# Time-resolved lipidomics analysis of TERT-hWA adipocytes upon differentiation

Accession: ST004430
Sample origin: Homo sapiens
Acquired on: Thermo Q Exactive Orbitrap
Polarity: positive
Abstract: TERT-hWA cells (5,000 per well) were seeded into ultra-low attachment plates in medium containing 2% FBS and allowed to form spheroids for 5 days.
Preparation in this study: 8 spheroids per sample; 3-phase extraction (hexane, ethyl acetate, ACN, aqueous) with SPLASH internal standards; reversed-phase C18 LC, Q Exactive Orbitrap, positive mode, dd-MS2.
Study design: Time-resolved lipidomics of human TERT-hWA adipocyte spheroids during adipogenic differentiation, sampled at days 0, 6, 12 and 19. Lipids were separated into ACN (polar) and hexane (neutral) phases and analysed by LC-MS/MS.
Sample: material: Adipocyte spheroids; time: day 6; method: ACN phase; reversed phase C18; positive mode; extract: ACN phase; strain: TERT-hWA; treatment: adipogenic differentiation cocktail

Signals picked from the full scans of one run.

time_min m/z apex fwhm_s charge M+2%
20.91 854.7298 7.0e4 29 - -
20.91 538.8003 5.0e4 66 - -
20.96 838.8392 1.5e5 850 - -
20.96 849.7737 7.8e4 32 - -
21.00 796.7396 7.2e4 11 - -
21.00 400.9030 4.1e4 64 - -
21.09 363.9301 1.0e5 911 - -
21.09 326.2542 5.3e4 72 - -
21.09 268.1992 4.1e4 19 - -
21.13 499.9053 8.5e4 924 - -
21.13 441.2104 4.8e4 45 - -
21.18 470.8124 5.7e4 167 - -
21.18 489.8767 4.7e4 35 - -
21.22 377.2689 4.8e4 11 - -
21.22 464.2934 4.8e4 45 - -
21.22 375.2143 4.7e4 101 - -
21.22 365.3459 4.2e4 19 - -
21.27 468.8905 4.4e4 21 - -
21.31 906.8266 9.3e4 765 - -
21.31 344.0350 5.2e4 66 - -
21.31 252.2173 4.7e4 50 - -
21.31 665.4612 4.6e4 58 - -
21.40 719.8546 9.5e4 852 - -
21.40 322.2955 5.2e4 61 - -
21.40 341.0938 4.5e4 32 - -
21.44 462.1470 5.8e4 175 - -
21.44 492.4419 5.1e4 21 - -
21.44 344.1855 4.8e4 35 - -
21.44 287.9618 4.6e4 19 - -
21.44 427.2461 4.5e4 21 - -
21.49 923.7474 7.7e4 21 - -
21.49 964.7858 7.4e4 831 - -
21.49 399.2002 5.3e4 98 - -
21.49 301.1634 4.2e4 32 - -
21.49 252.0506 4.1e4 27 - -
21.49 279.1802 4.0e4 21 - -
21.53 392.2286 4.9e4 32 - -
21.58 651.8673 1.0e5 911 - -
21.58 810.7526 7.1e4 77 - -
21.58 820.7782 5.5e4 122 - -
21.58 300.1136 4.9e4 138 - -
21.62 548.8290 1.2e5 942 - -
21.62 253.1049 4.4e4 27 - -
21.62 279.1937 4.1e4 32 - -
21.66 750.7943 1.0e5 908 - -
21.66 897.7308 6.7e4 13 - -
21.66 267.2320 4.3e4 34 - -
21.71 446.8883 8.8e4 943 - -
21.71 830.8084 5.4e4 154 - -
21.71 369.2977 4.9e4 42 - -
21.71 604.7905 4.6e4 45 - -
21.71 365.1937 4.3e4 13 - -
21.75 439.8723 5.5e4 37 - -
21.75 276.1808 5.2e4 516 - -
21.80 682.8068 1.3e5 905 - -
21.80 684.8039 9.1e4 921 - -
21.80 762.8207 7.3e4 889 - -
21.84 855.7422 1.4e5 19 1 -
21.84 850.7861 1.4e5 16 - -
21.84 470.8125 6.2e4 165 - -
21.84 626.2125 6.1e4 594 - -
21.84 273.1390 4.7e4 98 - -
21.84 346.0319 4.6e4 42 - -
21.84 409.2720 4.5e4 59 - -
21.84 803.5443 4.5e4 21 - -
21.84 334.2226 4.4e4 27 - -
21.88 777.8131 6.7e4 879 - -
21.88 300.2537 4.9e4 69 - -
21.88 448.3506 4.5e4 19 - -
21.88 341.2668 4.4e4 16 - -
21.93 694.8329 9.1e4 913 - -
21.93 615.5805 5.0e4 27 - -
21.97 752.7913 7.6e4 791 - -
21.97 556.9441 5.9e4 266 - -
21.97 352.2335 4.8e4 21 - -
22.02 635.8799 5.5e4 613 - -
22.02 380.2283 5.1e4 29 - -
22.02 606.7876 4.4e4 109 - -
22.06 829.7265 5.4e4 13 - -
22.06 463.1316 5.2e4 72 - -
22.06 538.8002 4.9e4 104 - -
22.06 274.1886 4.9e4 90 - -
22.11 321.2055 5.7e4 136 - -
22.11 344.0350 4.6e4 42 - -
22.15 432.9190 4.8e4 24 - -
22.15 601.4721 4.7e4 69 - -
22.15 385.2926 4.6e4 19 - -
22.15 289.1413 4.6e4 27 - -
22.15 286.1652 4.4e4 34 - -
22.19 258.2068 5.4e4 247 - -
22.19 439.8722 4.8e4 13 - -
22.19 257.1745 4.1e4 40 - -
22.19 374.3268 4.1e4 21 - -
22.24 341.0938 4.1e4 35 - -
22.28 536.8033 5.3e4 319 - -
22.28 328.2483 5.3e4 160 - -
22.28 613.1838 5.1e4 43 - -
22.28 753.6140 4.7e4 40 - -
22.28 845.8000 4.5e4 106 - -
22.33 344.1857 5.7e4 19 - -
22.33 300.1138 4.8e4 69 - -
22.33 322.2954 4.5e4 32 - -
22.33 263.0819 4.5e4 32 - -
22.33 377.2688 4.3e4 35 - -
22.33 305.1721 4.3e4 45 - -
22.37 1032.7733 4.7e4 80 - -
22.37 283.9731 4.7e4 43 - -
22.37 693.8373 4.5e4 19 - -
22.42 828.8105 1.4e5 905 - -
22.51 563.3705 4.9e4 75 - -
22.51 464.2935 4.9e4 43 - -
22.51 376.0602 4.6e4 19 - -
22.51 334.2225 4.4e4 32 - -
22.51 307.1518 4.4e4 27 - -
22.55 291.1568 4.7e4 61 - -
22.55 384.3476 4.4e4 40 - -
22.55 855.8287 4.1e4 14 - -
22.60 264.9286 8.5e4 978 - -
22.60 341.2669 6.1e4 29 - -
22.60 563.8222 5.0e4 77 - -
22.60 709.5164 3.8e4 16 - -
22.64 304.2122 4.9e4 75 - -
22.64 295.1898 4.8e4 82 - -
22.64 392.2289 4.7e4 32 - -
22.64 374.3269 3.9e4 13 - -
22.68 820.7787 5.1e4 83 - -
22.73 583.8798 1.4e5 916 - -
22.73 329.2302 6.5e4 648 - -
22.73 429.3194 5.6e4 40 - -
22.73 344.0350 5.3e4 64 - -
22.73 456.2303 5.2e4 210 - -
22.73 604.7906 4.9e4 35 - -
22.73 369.2976 4.6e4 19 - -
22.77 421.8889 5.5e4 245 - -
22.77 612.8797 4.9e4 61 - -
22.82 909.7894 7.6e4 32 - -
22.82 399.1784 7.3e4 914 - -
22.82 750.5593 5.3e4 176 - -
22.82 297.2790 5.0e4 62 - -
22.86 904.8337 7.7e4 43 1 -
22.91 709.8258 7.9e4 908 - -
22.91 300.1809 5.3e4 829 - -
22.95 291.1935 4.8e4 117 - -
22.95 352.2336 4.6e4 13 - -
22.99 665.4612 5.5e4 43 - -
22.99 803.5443 4.7e4 51 - -
22.99 307.1519 4.2e4 16 - -
23.04 327.3818 5.6e4 441 - -
23.08 353.1939 5.8e4 149 - -
23.08 563.8222 4.1e4 27 - -
23.08 281.2111 3.8e4 24 - -
23.17 371.8849 5.2e4 72 - -
23.17 252.0507 4.8e4 35 - -
23.22 273.1390 5.1e4 83 - -
23.22 286.2744 4.7e4 32 - -
23.26 355.1732 5.7e4 37 - -
23.26 289.1776 5.3e4 165 - -
23.26 672.5263 5.2e4 45 - -
23.26 407.2796 4.5e4 32 - -
23.31 616.8163 1.0e5 932 - -
23.31 429.3194 6.2e4 122 - -
23.31 304.2123 5.1e4 40 - -
23.31 635.8802 4.7e4 40 - -
23.31 297.2057 4.3e4 19 - -
23.31 341.0938 4.3e4 51 - -
23.31 803.5438 4.2e4 13 - -
23.31 279.1934 4.1e4 43 - -
23.35 379.2529 6.5e4 218 - -
23.40 322.2227 4.7e4 48 - -
23.44 585.4775 4.3e4 30 - -
23.49 538.1640 5.5e4 162 - -
23.49 606.7876 4.3e4 37 - -
23.53 322.2955 5.3e4 43 - -
23.53 344.1856 4.7e4 21 - -
23.57 326.2543 5.5e4 101 - -
23.57 257.1748 5.1e4 106 - -
23.57 555.1772 4.6e4 67 - -
23.62 513.3716 7.9e4 693 - -
23.62 462.1471 6.1e4 173 - -
23.62 680.8672 4.6e4 32 - -
23.66 613.1836 5.8e4 29 - -
23.66 377.2688 5.5e4 90 - -
23.66 305.1721 5.2e4 43 - -
23.66 329.2303 5.1e4 40 - -
23.66 262.0506 4.8e4 104 - -
23.71 311.2947 4.1e4 21 - -
23.75 252.0506 5.0e4 61 - -
23.75 336.2383 4.4e4 24 - -
23.75 367.2101 4.3e4 77 - -
23.80 301.1634 5.7e4 247 - -
23.80 441.2106 5.5e4 144 - -
23.80 300.1137 5.4e4 66 - -
23.84 702.5368 6.8e4 131 - -
23.88 688.5215 4.4e4 24 - -
23.93 538.8004 5.3e4 138 - -
23.93 267.2686 4.3e4 104 - -
23.97 274.1713 7.2e4 604 - -
23.97 604.7905 5.2e4 45 - -
23.97 392.2287 5.2e4 42 - -
23.97 457.3505 4.6e4 80 - -
23.97 263.1627 4.3e4 32 - -
24.02 330.2640 5.7e4 98 - -
24.02 371.1012 5.0e4 24 - -
24.02 291.1937 4.8e4 48 - -
24.02 319.2845 4.8e4 69 - -
24.02 300.2536 4.7e4 26 - -
24.06 830.8079 5.1e4 32 - -
24.06 300.8957 4.9e4 27 - -
24.06 563.8221 4.9e4 48 - -
24.06 409.2720 4.3e4 21 - -
24.10 400.2974 6.8e4 93 - -
24.10 385.2927 5.3e4 16 - -
24.10 407.2795 5.2e4 69 - -
24.10 357.2037 5.1e4 88 - -
24.10 286.1652 5.0e4 66 - -
24.15 638.6568 5.7e4 80 - -
24.15 322.2227 5.1e4 48 - -
24.19 803.5440 5.0e4 32 - -
24.19 258.2068 4.6e4 13 - -
24.24 334.2227 5.6e4 13 - -
24.28 606.7880 5.7e4 27 - -
24.28 635.8798 4.8e4 29 - -
24.33 268.1992 4.1e4 16 - -
24.37 348.2021 5.7e4 175 - -
24.37 571.4360 5.6e4 138 - -
24.37 353.1939 5.6e4 101 - -
24.37 352.2338 5.4e4 88 - -
24.37 601.4719 5.2e4 40 - -
24.37 628.1936 5.2e4 96 - -
24.37 263.0817 4.6e4 19 - -
24.37 286.2744 4.5e4 45 - -
24.37 374.3269 4.2e4 56 - -
24.41 379.2532 5.1e4 21 - -
24.41 688.5215 4.8e4 16 - -
24.50 641.8384 9.7e4 908 - -
24.50 426.2186 4.4e4 32 - -
24.55 560.4233 4.9e4 34 - -
24.55 355.1733 4.7e4 37 - -
24.59 265.1049 5.5e4 210 - -
24.59 463.1315 5.2e4 138 - -
24.59 371.1013 4.9e4 21 - -
24.59 319.2845 4.8e4 16 - -
24.59 613.1839 4.4e4 42 - -
24.63 311.2947 4.2e4 29 - -
24.68 626.8452 1.2e5 913 - -
24.68 845.8010 4.5e4 21 - -
24.72 420.9685 7.9e4 536 - -
24.72 359.8590 4.8e4 42 - -
24.72 672.7780 4.4e4 21 - -
24.81 585.4774 4.8e4 29 - -
24.81 276.1446 4.7e4 61 - -
24.81 297.2055 4.7e4 16 - -
24.86 334.3317 6.5e4 29 - -
24.86 310.9132 5.3e4 85 - -
24.86 307.1519 4.7e4 21 - -
24.86 322.2225 4.2e4 11 - -
24.90 349.2370 5.5e4 117 - -
24.90 421.8891 5.4e4 53 - -
24.90 974.8148 5.0e4 58 - -
24.90 625.8501 5.0e4 24 - -
24.99 555.1772 5.5e4 106 - -
24.99 281.2109 5.1e4 53 - -
24.99 374.3268 4.8e4 37 - -
25.03 488.9562 8.0e4 619 - -
25.03 346.0320 5.4e4 189 - -
25.03 344.0349 5.3e4 37 - -
25.03 358.2506 4.5e4 35 - -
25.03 300.2537 4.5e4 48 - -
25.08 295.1900 5.4e4 61 - -
25.08 563.8221 5.1e4 61 - -
25.08 267.2687 4.7e4 42 - -
25.08 341.9300 4.3e4 19 - -
25.12 274.1714 5.0e4 21 - -
25.12 387.1360 4.8e4 19 - -
25.12 252.0506 4.7e4 40 - -
25.17 427.2461 5.6e4 263 - -
25.17 672.5262 5.3e4 117 - -
25.21 441.2107 5.7e4 13 - -
25.21 406.2806 4.8e4 45 - -
25.21 628.1938 4.6e4 37 - -
25.25 273.1390 5.6e4 19 - -
25.25 369.2974 5.2e4 32 - -
25.30 276.1808 6.8e4 237 - -
25.30 462.1469 6.1e4 85 - -
25.30 886.7681 5.6e4 72 - -
25.30 291.1567 5.0e4 119 - -
25.34 316.2121 5.9e4 207 - -
25.34 601.4721 5.3e4 66 - -
25.34 322.2954 4.9e4 29 - -
25.39 330.2640 5.4e4 21 - -
25.39 341.0937 5.0e4 122 - -
25.39 359.8592 4.6e4 37 - -
25.43 585.4770 5.3e4 34 - -
25.43 353.2304 5.0e4 19 - -
25.47 319.2845 5.1e4 35 - -
25.52 268.1992 5.1e4 32 - -
25.56 295.9426 6.1e4 574 - -
25.56 274.1713 5.5e4 13 - -
25.61 341.2673 4.6e4 34 - -
25.65 638.6569 5.1e4 40 - -
25.65 279.1940 5.0e4 40 - -
25.65 478.9270 4.9e4 21 - -
25.65 380.2283 4.7e4 45 - -
25.70 405.2639 5.2e4 37 - -
25.70 297.2057 5.2e4 21 - -
25.70 291.1568 5.0e4 13 - -
25.70 252.2172 4.7e4 37 - -
25.70 803.5437 4.7e4 19 - -
25.70 311.2946 4.5e4 13 - -
25.74 300.1137 5.4e4 101 - -
25.74 833.2422 5.0e4 29 - -
25.74 286.2744 4.7e4 34 - -
25.78 538.1635 6.1e4 80 - -
25.78 334.2952 4.6e4 26 - -
25.83 284.3313 6.5e4 53 - -
25.83 289.1775 5.5e4 101 - -
25.83 568.3251 5.5e4 42 - -
25.83 378.3215 4.9e4 27 - -
25.87 305.2453 8.1e4 528 - -
25.92 429.3195 5.8e4 56 - -
25.92 304.2123 5.4e4 117 - -
25.92 307.1517 5.4e4 37 - -
25.92 752.7912 5.1e4 50 - -
25.96 281.2476 1.4e5 892 - -
25.96 369.2978 5.7e4 26 - -
25.96 560.4236 4.6e4 32 - -
26.01 363.3112 4.3e4 21 - -
26.05 310.9131 5.8e4 16 - -
26.05 281.2107 5.2e4 87 - -
26.05 267.2686 4.9e4 34 - -
26.05 344.2065 4.8e4 24 - -
26.05 594.6021 4.6e4 16 - -
26.09 563.8220 5.6e4 16 - -
26.14 261.1312 7.0e4 654 - -
26.14 536.8034 6.3e4 303 - -
26.14 346.0318 5.3e4 16 - -
26.14 307.3040 5.2e4 61 - -
26.14 585.4503 4.7e4 32 - -
26.18 305.1721 5.9e4 72 - -
26.18 439.8724 5.5e4 210 - -
26.23 273.1389 5.5e4 61 - -
26.23 357.2038 5.1e4 45 - -
26.23 300.2535 5.0e4 26 - -
26.23 301.1633 4.3e4 16 - -
26.27 355.2817 7.3e4 836 - -
26.27 680.8669 6.0e4 164 - -
26.27 344.0351 5.4e4 79 - -
26.27 263.1628 4.8e4 21 - -
26.27 263.1253 4.6e4 16 - -
26.31 283.1754 6.1e4 375 - -
26.31 556.9437 4.7e4 26 - -
26.31 463.1317 4.6e4 32 - -
26.31 460.3062 4.1e4 24 - -
26.36 387.1360 5.1e4 21 - -
26.40 670.8379 5.8e4 125 - -
26.40 498.4005 4.6e4 37 - -
26.45 441.2105 5.8e4 125 - -
26.45 330.1910 5.0e4 50 - -
26.49 456.2302 6.5e4 167 - -
26.49 688.5216 4.6e4 40 - -
26.53 267.2686 6.7e4 32 - -
26.53 380.2283 5.0e4 21 - -
26.53 371.8852 4.9e4 21 - -
26.58 626.2124 6.2e4 231 - -
26.58 385.2927 5.1e4 32 - -
26.58 291.1938 4.5e4 21 - -
26.62 409.9184 6.2e4 32 - -
26.62 402.3581 6.0e4 151 - -
26.62 279.1943 5.6e4 93 - -
26.62 274.1713 5.1e4 37 - -
26.67 585.4770 5.7e4 66 - -
26.76 538.1461 6.3e4 369 - -
26.76 292.1757 4.6e4 26 - -
26.80 477.3330 7.0e4 424 - -
26.80 334.2950 6.9e4 45 - -
26.80 297.2057 5.9e4 19 - -
26.80 346.0320 5.6e4 40 - -
26.80 371.1013 5.2e4 19 - -
26.80 291.1569 4.8e4 34 - -
26.84 277.1416 1.2e5 616 - -
26.84 422.2903 9.2e4 828 - -
26.84 408.3323 5.5e4 21 - -
26.84 276.2618 5.2e4 21 - -
26.84 364.1753 4.9e4 50 - -
26.89 833.2422 5.9e4 45 - -
26.93 832.2416 6.9e4 328 - -
26.93 309.2838 6.5e4 528 - -
26.93 319.2845 6.1e4 106 - -
26.93 672.5262 6.0e4 199 - -
26.93 429.3193 6.0e4 42 - -
26.93 355.1732 5.6e4 162 - -
26.98 251.1635 1.1e5 791 - -
26.98 478.1788 1.1e5 717 - -
26.98 594.6022 6.5e4 146 - -
26.98 378.3214 5.2e4 34 - -
26.98 418.2437 4.9e4 16 - -
26.98 280.1756 4.4e4 16 - -
26.98 365.1938 4.4e4 21 - -
27.02 531.4778 7.8e4 435 - -
27.02 326.2543 5.6e4 114 - -
